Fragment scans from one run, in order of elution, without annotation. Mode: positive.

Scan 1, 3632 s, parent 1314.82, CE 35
Vs, > 60 %: [1288.6643]
S, 25–60 %: [1280.2859]
M, 5–25 %: [1237.8596 / 641.4554 / 632.9836 / 1095.6417 / 949.6571 / 1264.8557 / 1128.8723 / 1301.4789 / 1231.6411]
W, ≤ 5 %: [1078.0374]

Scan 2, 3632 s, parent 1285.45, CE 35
Vs, > 60 %: [1262.9360 / 1242.9138]
S, 25–60 %: [1230.2316 / 1264.2827 / 1196.7732 / 1030.9917 / 1238.8951]
M, 5–25 %: [1238.1691 / 1186.1982 / 989.3959 / 1247.3285 / 1200.5400 / 1094.6251 / 765.5615 / 1262.3236 / 588.4768 / 1151.7877 / 403.8395 / 1147.6875 / 1009.3785 / 1034.6362 / 1163.0703]

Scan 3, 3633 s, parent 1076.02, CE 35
Vs, > 60 %: [1056.7898 / 883.7667 / 791.8787 / 457.3688 / 1050.9706 / 1060.9407]
S, 25–60 %: [411.6538 / 754.7789 / 1030.5428 / 567.2326 / 702.7020 / 637.9771 / 1034.7885 / 1020.9346 / 363.4423]
M, 5–25 %: [314.1490 / 788.2875 / 1057.7345 / 421.4043 / 539.5603 / 921.6093]

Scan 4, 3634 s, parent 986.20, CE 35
Vs, > 60 %: [965.8735]
S, 25–60 %: [868.1937 / 743.2997 / 964.5210 / 812.2842 / 937.4122]
M, 5–25 %: [847.4020 / 864.5830 / 825.6720 / 938.9684 / 738.8145 / 442.5066 / 654.2300 / 509.3046 / 969.2029 / 973.6755 / 409.0914 / 959.8359 / 423.0382]
W, ≤ 5 %: [725.9208]

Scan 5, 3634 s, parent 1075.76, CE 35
Vs, > 60 %: [1054.8550 / 717.7971]
S, 25–60 %: [1055.8613]
M, 5–25 %: [965.8951]

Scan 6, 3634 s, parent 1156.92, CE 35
Vs, > 60 %: [1112.2756 / 1131.7056]
S, 25–60 %: [1128.5498 / 1036.8684]
M, 5–25 %: [922.7441]
W, ≤ 5 %: [1034.8810]

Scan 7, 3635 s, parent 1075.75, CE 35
Vs, > 60 %: [1012.5609 / 1058.1456]
S, 25–60 %: [338.3504 / 821.7699]
M, 5–25 %: [898.6692 / 979.3823 / 1020.6787]

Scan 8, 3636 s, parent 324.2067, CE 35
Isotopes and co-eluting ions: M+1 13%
Vs, > 60 %: [268.1785]

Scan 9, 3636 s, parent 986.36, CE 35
Vs, > 60 %: [959.0449 / 969.9751 / 967.2094 / 856.5919]
S, 25–60 %: [874.1338 / 755.7991 / 792.9762 / 726.4001 / 881.4418 / 908.3859]
M, 5–25 %: [518.9127 / 963.1793 / 882.2197 / 647.6844 / 959.7111 / 655.4881 / 731.8540 / 576.8748 / 421.1928 / 893.4158 / 393.2551 / 618.3695]

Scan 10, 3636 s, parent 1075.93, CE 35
Vs, > 60 %: [1037.1439 / 1041.2866]
S, 25–60 %: [772.1647 / 1059.0598]
M, 5–25 %: [801.1737 / 782.4514 / 732.0856 / 863.3484 / 1014.2749]

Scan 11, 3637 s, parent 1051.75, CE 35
Vs, > 60 %: [1032.8390 / 749.7124]

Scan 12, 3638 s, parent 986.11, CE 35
Vs, > 60 %: [903.4082 / 965.3766 / 754.1915 / 941.6660]
S, 25–60 %: [886.0459 / 942.6976 / 952.7590 / 787.2192 / 968.1587 / 527.8251]
M, 5–25 %: [870.4447 / 432.9743 / 719.1317 / 943.9042 / 858.4475 / 966.7035 / 774.4692 / 849.5178 / 743.5085 / 959.5667 / 668.5084 / 730.9792]

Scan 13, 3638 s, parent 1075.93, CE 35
Vs, > 60 %: [1036.9219 / 923.1927]

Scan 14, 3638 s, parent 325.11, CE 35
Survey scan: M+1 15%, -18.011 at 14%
Vs, > 60 %: [268.1434 / 269.1955]
S, 25–60 %: [288.7948]
M, 5–25 %: [307.0456 / 271.1511]
W, ≤ 5 %: [253.0723]

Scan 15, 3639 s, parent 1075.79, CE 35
Vs, > 60 %: [985.9575]
S, 25–60 %: [725.2410 / 1027.3041 / 942.6089 / 978.8840]
M, 5–25 %: [718.8068 / 625.2960]

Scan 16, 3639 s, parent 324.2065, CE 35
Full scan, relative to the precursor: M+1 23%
Vs, > 60 %: [268.1740]

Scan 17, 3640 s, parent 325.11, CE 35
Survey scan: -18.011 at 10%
Vs, > 60 %: [268.1625]
S, 25–60 %: [269.2568]
M, 5–25 %: [288.8436 / 307.2410]
W, ≤ 5 %: [271.1492 / 212.0664]

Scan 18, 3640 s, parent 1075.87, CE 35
Vs, > 60 %: [837.5392 / 1011.5442 / 1041.3446 / 722.9063]
S, 25–60 %: [653.4233]
M, 5–25 %: [1008.6389]

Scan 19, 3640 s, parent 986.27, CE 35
Vs, > 60 %: [966.8431 / 863.4730 / 826.0632 / 856.2039 / 877.6001]
S, 25–60 %: [870.1954 / 868.0808 / 742.4052 / 864.4944 / 574.4673]
M, 5–25 %: [787.4432 / 624.1925 / 957.6293 / 475.4046 / 754.9111 / 872.3069 / 669.9908 / 969.7150]
W, ≤ 5 %: [832.1919]

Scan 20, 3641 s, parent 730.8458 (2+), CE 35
Vs, > 60 %: [712.5943 / 850.4959]
S, 25–60 %: [588.7891 / 697.9647]
M, 5–25 %: [487.2255]

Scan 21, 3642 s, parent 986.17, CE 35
Vs, > 60 %: [969.6497 / 939.6329]
S, 25–60 %: [956.3794 / 855.7947 / 937.7013 / 901.2775]
M, 5–25 %: [754.3608 / 567.2538 / 965.5647 / 742.5844 / 624.4426 / 959.4927 / 928.1941 / 953.9502 / 863.3938 / 820.2745 / 822.9056 / 967.6116 / 618.3901 / 941.9723 / 868.0891 / 547.9757]

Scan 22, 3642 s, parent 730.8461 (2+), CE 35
Vs, > 60 %: [572.2325 / 644.4121]
S, 25–60 %: [428.3126 / 710.0861 / 672.4945 / 426.9628 / 950.5559 / 694.0922 / 1151.7056]
M, 5–25 %: [569.0568 / 700.6952 / 830.7393 / 608.9875]

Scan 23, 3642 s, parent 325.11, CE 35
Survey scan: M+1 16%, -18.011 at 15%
Vs, > 60 %: [268.1485]
S, 25–60 %: [269.1599]
M, 5–25 %: [288.9078 / 307.2078]
W, ≤ 5 %: [212.1574]

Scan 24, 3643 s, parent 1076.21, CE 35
Vs, > 60 %: [941.4799 / 1043.8352 / 1056.7319 / 857.1385 / 1054.5710]
S, 25–60 %: [1042.1688 / 725.7662 / 782.5039 / 909.5400 / 857.9032 / 898.7533 / 1023.9097 / 624.0742 / 492.4152 / 1058.3296 / 793.9836 / 956.5634]
M, 5–25 %: [1044.5083 / 1057.6605 / 809.5355 / 792.1901 / 538.0059]

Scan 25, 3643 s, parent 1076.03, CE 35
Vs, > 60 %: [555.1781]
S, 25–60 %: [923.5494 / 745.6661]
M, 5–25 %: [686.0703]

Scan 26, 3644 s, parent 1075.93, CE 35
Vs, > 60 %: [964.8452 / 731.0967]
S, 25–60 %: [568.4490]
M, 5–25 %: [1058.0356]

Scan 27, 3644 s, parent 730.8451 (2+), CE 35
Vs, > 60 %: [833.1002 / 554.7996]
S, 25–60 %: [540.0447]
M, 5–25 %: [712.1478]

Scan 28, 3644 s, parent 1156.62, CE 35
Vs, > 60 %: [867.7758 / 1090.9640]
S, 25–60 %: [642.4152]

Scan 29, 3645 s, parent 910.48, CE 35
Vs, > 60 %: [892.5386]
S, 25–60 %: [890.2439 / 495.6860 / 875.3815]
M, 5–25 %: [896.9753 / 820.3044 / 645.0292 / 574.0678 / 873.8347 / 846.0901 / 760.4811 / 485.3160 / 759.5064]
W, ≤ 5 %: [699.1524]

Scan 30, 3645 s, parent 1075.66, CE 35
Vs, > 60 %: [454.2276 / 351.9548]
S, 25–60 %: [806.7057 / 742.6364]

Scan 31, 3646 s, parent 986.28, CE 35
Vs, > 60 %: [918.5337 / 868.1355]
S, 25–60 %: [792.1477 / 740.9965 / 932.2871 / 942.5846 / 504.5215]
M, 5–25 %: [937.8120 / 972.2186 / 938.7076 / 611.4325 / 848.1204 / 674.9155]
W, ≤ 5 %: [378.2078]

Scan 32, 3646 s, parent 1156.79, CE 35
Vs, > 60 %: [627.8593 / 1075.5996 / 399.4726 / 714.7519 / 1052.1827]
S, 25–60 %: [730.4269]

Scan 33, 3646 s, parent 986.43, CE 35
Vs, > 60 %: [969.1416 / 955.9561 / 918.6057 / 868.2782 / 964.3038 / 882.3025]
S, 25–60 %: [874.4589 / 953.9897 / 819.7198 / 913.4867 / 653.3450 / 956.7385 / 921.5211]
M, 5–25 %: [934.5049 / 864.3091 / 879.2922 / 849.1934 / 908.8174 / 742.5524 / 900.8779 / 441.4636 / 793.4344]

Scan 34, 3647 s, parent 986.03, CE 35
Vs, > 60 %: [969.7202]
S, 25–60 %: [918.4452 / 884.0963 / 781.4506 / 898.2516]
M, 5–25 %: [738.5681 / 885.4940 / 879.9705 / 859.4803 / 719.2979 / 610.9012 / 820.1473 / 676.7462 / 432.8381 / 625.7161 / 971.0266 / 952.7836 / 794.4493 / 574.4572]
W, ≤ 5 %: [421.2650]

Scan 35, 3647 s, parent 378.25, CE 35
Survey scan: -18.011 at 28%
Vs, > 60 %: [342.7542]
S, 25–60 %: [361.1262 / 179.0830 / 292.7512 / 327.0353 / 230.9754 / 359.7276]
M, 5–25 %: [135.0675 / 153.0263 / 351.2491 / 310.7365 / 132.8950 / 333.0699 / 221.2158 / 175.1329 / 317.0547 / 145.0052 / 163.0855]

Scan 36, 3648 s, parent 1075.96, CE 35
Vs, > 60 %: [986.6741 / 1048.8040 / 988.5242 / 631.2017 / 921.7314]
S, 25–60 %: [692.3348 / 896.8988]
M, 5–25 %: [949.5914]

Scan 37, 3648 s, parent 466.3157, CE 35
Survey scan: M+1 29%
Vs, > 60 %: [448.2065 / 430.3053]
M, 5–25 %: [412.4245 / 373.3482]

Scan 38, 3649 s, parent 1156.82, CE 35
Vs, > 60 %: [787.3785]
S, 25–60 %: [638.1868]

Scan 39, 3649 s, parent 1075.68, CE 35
Vs, > 60 %: [1053.6852]
S, 25–60 %: [683.4464]
M, 5–25 %: [1057.5012 / 589.8844]

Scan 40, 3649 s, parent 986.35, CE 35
Vs, > 60 %: [969.5931]
S, 25–60 %: [726.2050 / 748.4794 / 907.3959 / 524.0984]
M, 5–25 %: [864.9996 / 801.6067]

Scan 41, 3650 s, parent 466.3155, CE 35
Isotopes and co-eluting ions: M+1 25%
Vs, > 60 %: [448.1855 / 430.3592]
M, 5–25 %: [412.2439]

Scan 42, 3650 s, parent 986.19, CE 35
Vs, > 60 %: [969.7300 / 937.1063]
S, 25–60 %: [792.0244 / 951.4136]
M, 5–25 %: [825.7341 / 922.0709 / 635.1572 / 633.1633 / 548.4348]
W, ≤ 5 %: [739.2509 / 794.9572]

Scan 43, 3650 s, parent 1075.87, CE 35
Vs, > 60 %: [1053.0698 / 863.8551]
S, 25–60 %: [897.2043]
M, 5–25 %: [1011.9718 / 1034.9485 / 524.9916 / 441.2334 / 984.2993 / 898.6685 / 904.4652 / 1057.4231 / 1009.6317 / 430.0604]

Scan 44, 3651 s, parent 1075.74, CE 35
Vs, > 60 %: [959.0386 / 776.7159]

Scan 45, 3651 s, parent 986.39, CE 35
Vs, > 60 %: [917.7896]
S, 25–60 %: [943.2758 / 959.8243 / 966.6833 / 969.0220 / 951.4269 / 967.9829 / 957.1299 / 864.2615 / 647.8796 / 897.1084 / 507.9297 / 791.9972]
M, 5–25 %: [879.7772 / 547.7969 / 964.2952 / 848.8535 / 937.3428 / 936.5582 / 918.6218 / 962.8511 / 954.0752]

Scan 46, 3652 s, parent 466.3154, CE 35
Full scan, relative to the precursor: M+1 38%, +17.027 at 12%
Vs, > 60 %: [448.2030 / 430.3286]
M, 5–25 %: [412.3807 / 373.3510]

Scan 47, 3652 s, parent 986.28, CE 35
Vs, > 60 %: [969.5972 / 967.5032]
S, 25–60 %: [870.2767]
M, 5–25 %: [965.9062 / 676.9316 / 874.3204 / 864.8167 / 978.1205 / 760.2858 / 796.8174 / 941.9061 / 745.1498 / 787.4193 / 973.8467 / 679.0398 / 576.6195]
W, ≤ 5 %: [441.7305]

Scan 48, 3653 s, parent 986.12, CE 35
Vs, > 60 %: [972.1980]
S, 25–60 %: [860.8763 / 893.8550]
M, 5–25 %: [653.3120 / 611.2003 / 800.7683 / 725.8149 / 731.2326 / 516.1266 / 950.3922 / 899.7328 / 742.9047 / 898.7528 / 520.4105 / 881.3070 / 777.7467 / 624.2598 / 864.3926 / 961.4761 / 683.4120]
W, ≤ 5 %: [967.7416 / 591.5535]

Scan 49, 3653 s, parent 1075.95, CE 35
Vs, > 60 %: [1047.0608 / 936.3307]
S, 25–60 %: [755.2941 / 1041.4669 / 844.4397 / 1034.6403 / 745.1868 / 754.4249]
M, 5–25 %: [899.1188 / 988.0352 / 900.5515 / 852.8544 / 865.2605 / 742.5862]

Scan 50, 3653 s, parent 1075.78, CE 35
Vs, > 60 %: [1023.8591 / 1032.3983]
S, 25–60 %: [1025.3768 / 1003.0305 / 685.9218]

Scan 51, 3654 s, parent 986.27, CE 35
Vs, > 60 %: [742.5062 / 969.6772 / 754.2067]
S, 25–60 %: [916.3590 / 900.7175 / 828.1504 / 829.7731]
M, 5–25 %: [391.7923 / 654.5654 / 624.3508 / 513.6923 / 743.8915 / 967.0525 / 826.0211 / 838.3523 / 832.5132 / 957.6178 / 755.0611 / 648.2186 / 442.4058 / 695.1029]
W, ≤ 5 %: [865.3571]

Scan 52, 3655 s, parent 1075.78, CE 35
Vs, > 60 %: [803.1564 / 742.4174 / 1014.5739 / 879.1499]
S, 25–60 %: [1001.0017 / 814.6537 / 749.5363 / 790.5553]
M, 5–25 %: [1045.4417 / 830.1213]

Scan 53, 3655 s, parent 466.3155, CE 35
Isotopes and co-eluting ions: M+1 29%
Vs, > 60 %: [449.1632 / 431.2790]
M, 5–25 %: [413.3116 / 356.4298]
W, ≤ 5 %: [324.2843]

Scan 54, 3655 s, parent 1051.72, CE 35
Vs, > 60 %: [848.5217]

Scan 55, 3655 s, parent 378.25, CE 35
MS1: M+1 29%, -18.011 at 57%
Vs, > 60 %: [343.1313]
S, 25–60 %: [361.2450 / 346.8785 / 360.1404]
M, 5–25 %: [137.0044 / 288.8171 / 189.0491 / 220.8069 / 263.2126 / 179.1150 / 159.1771 / 126.8435 / 211.2305 / 302.1366 / 287.9962 / 156.9549 / 337.2640 / 165.1584]
W, ≤ 5 %: [152.9044 / 107.0147 / 328.8681 / 175.1554]

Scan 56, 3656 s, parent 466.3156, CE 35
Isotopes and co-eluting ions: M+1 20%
Vs, > 60 %: [449.2259 / 431.2162]
M, 5–25 %: [413.3264 / 374.2812]

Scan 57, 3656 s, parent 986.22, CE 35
Vs, > 60 %: [901.6290 / 870.3680 / 969.8949]
S, 25–60 %: [918.4482 / 742.4692 / 840.7518 / 965.7725 / 905.0562 / 958.7002 / 867.8527]
M, 5–25 %: [883.1013 / 581.4889 / 905.9652 / 826.4559 / 625.7216 / 882.0182 / 871.4009 / 829.4039 / 520.1946 / 959.3024 / 967.5367 / 743.6436]

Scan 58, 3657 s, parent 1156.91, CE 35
Vs, > 60 %: [570.4485 / 825.5546]
S, 25–60 %: [1093.4432]

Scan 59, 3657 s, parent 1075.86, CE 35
Vs, > 60 %: [1035.1968]
M, 5–25 %: [1036.0114 / 744.4642]
W, ≤ 5 %: [743.5248]

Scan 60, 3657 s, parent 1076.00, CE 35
Vs, > 60 %: [1054.5367 / 894.6251 / 917.9417 / 995.2150 / 1036.9088]
S, 25–60 %: [980.1992 / 796.0596]
M, 5–25 %: [661.5348 / 1023.7764 / 641.8630 / 576.4050 / 771.3600 / 668.6226 / 794.4890 / 1037.5239 / 992.9814 / 673.5672 / 674.8909 / 893.9468]

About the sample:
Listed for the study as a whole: food metagenome, blank sample
Mass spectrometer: LTQ-FT (Thermo Fisher Scientific)
This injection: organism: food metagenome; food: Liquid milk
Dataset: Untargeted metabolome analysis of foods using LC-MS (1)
